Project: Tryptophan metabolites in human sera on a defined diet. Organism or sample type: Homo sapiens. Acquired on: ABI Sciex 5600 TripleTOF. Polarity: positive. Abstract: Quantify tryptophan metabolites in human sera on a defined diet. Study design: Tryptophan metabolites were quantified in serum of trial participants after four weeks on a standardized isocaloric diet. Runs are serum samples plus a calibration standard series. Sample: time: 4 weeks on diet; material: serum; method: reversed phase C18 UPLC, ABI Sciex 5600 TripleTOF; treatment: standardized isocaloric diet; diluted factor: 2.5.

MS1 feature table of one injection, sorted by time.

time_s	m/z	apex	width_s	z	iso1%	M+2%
456	143.049	7.2e1	44	-	-	-
458	123.128	4.2e2	23	-	-	-
458	139.126	3.0e2	18	-	-	-
458	85.071	1.5e2	12	-	-	-
458	200.188	1.3e2	32	-	-	-
458	56.053	1.2e2	44	-	-	-
460	123.092	1.1e3	14	-	-	-
460	95.094	6.6e2	12	-	-	-
460	151.091	6.3e2	12	-	-	-
460	141.105	5.5e2	11	-	-	-
460	81.076	4.1e2	12	-	-	-
460	257.168	3.2e2	21	-	-	-
460	133.114	3.1e2	14	-	-	-
462	195.121	5.1e2	9	1	16	-
465	207.122	9.5e1	62	-	-	-
467	361.265	3.8e2	23	-	-	-
467	257.216	2.4e2	9	-	-	-
467	235.126	1.1e2	14	-	-	-
467	153.071	1.1e2	28	-	-	-
467	165.079	1.0e2	21	-	-	-
467	172.010	9.8e1	46	-	-	-
467	188.091	8.1e1	28	-	-	-
467	183.120	6.7e1	23	-	-	-
469	234.010	1.2e2	41	-	-	-
469	281.169	9.8e1	23	-	-	-
469	217.884	8.4e1	14	-	-	-
469	370.401	8.2e1	23	-	-	-
469	140.002	7.6e1	21	-	-	-
469	186.135	7.0e1	11	-	-	-
469	154.982	6.0e1	25	-	-	-
469	121.076	4.5e1	16	-	-	-
472	170.135	9.5e2	11	-	-	-
472	311.184	4.0e2	9	-	-	-
472	239.154	2.7e2	16	-	-	-
472	234.118	1.8e2	46	-	-	-
472	231.202	1.8e2	9	-	-	-
472	98.992	1.8e2	25	-	-	-
472	138.993	1.7e2	32	-	-	-
472	152.123	1.5e2	14	-	-	-
472	479.344	1.4e2	11	-	-	-
472	195.124	1.4e2	11	-	-	-
472	187.081	1.3e2	74	-	-	-
472	223.935	1.3e2	14	-	-	-
472	125.977	1.2e2	32	-	-	-
472	179.088	9.2e1	18	-	-	-
472	83.946	9.1e1	11	-	-	-
472	133.941	8.5e1	21	-	-	-
472	118.948	7.5e1	16	-	-	-
472	115.097	5.5e1	23	-	-	-
474	166.104	3.9e2	9	-	-	-
474	121.112	3.0e2	9	-	-	-
474	261.158	1.4e2	18	-	-	-
474	87.951	1.3e2	41	-	-	-
474	345.230	8.8e1	18	-	-	-
474	144.079	7.7e1	32	-	-	-
474	101.068	6.4e1	37	-	-	-
474	84.952	5.3e1	14	-	-	-
476	112.086	1.0e2	21	-	-	-
476	176.991	9.8e1	12	-	-	-
476	113.116	6.8e1	44	-	-	-
479	55.012	2.9e2	55	-	-	-
479	229.168	2.2e2	25	-	-	-
479	122.975	1.6e2	41	-	-	-
479	241.135	1.6e2	32	-	-	-
479	371.362	1.3e2	30	-	-	-
479	192.123	1.1e2	14	-	-	-
479	253.210	1.1e2	32	-	-	-
479	132.016	1.0e2	48	-	-	-
479	183.096	1.0e2	12	-	-	-
479	116.986	8.1e1	16	-	-	-
481	371.299	1.0e3	7	-	-	-
481	186.976	5.1e2	23	-	-	-
481	190.954	4.6e2	23	-	-	-
481	114.982	4.5e2	25	-	-	-
481	136.074	3.9e2	23	-	-	-
481	173.097	3.8e2	23	-	-	-
481	167.935	3.0e2	14	-	-	-
481	309.168	2.6e2	23	-	-	-
481	114.102	2.4e2	39	-	-	-
481	212.151	2.3e2	11	-	-	-
481	413.318	2.3e2	14	-	-	-
481	175.996	2.1e2	25	-	-	-
481	215.148	2.1e2	28	-	-	-
481	131.980	2.0e2	25	-	-	-
481	101.949	2.0e2	14	-	-	-
481	157.102	1.9e2	25	-	-	-
481	220.206	1.8e2	18	-	-	-
481	101.972	1.5e2	23	-	-	-
481	107.059	1.5e2	9	-	-	-
481	375.246	1.4e2	21	-	-	-
481	102.100	1.4e2	18	-	-	-
481	99.958	1.3e2	16	-	-	-
481	129.984	1.3e2	21	-	-	-
481	132.078	1.1e2	46	-	-	-
481	249.216	1.0e2	18	-	-	-
481	245.883	9.9e1	18	-	-	-
481	100.941	9.5e1	16	-	-	-
481	367.345	9.1e1	37	-	-	-
481	108.970	6.6e1	34	-	-	-
483	126.974	5.6e2	39	-	-	-
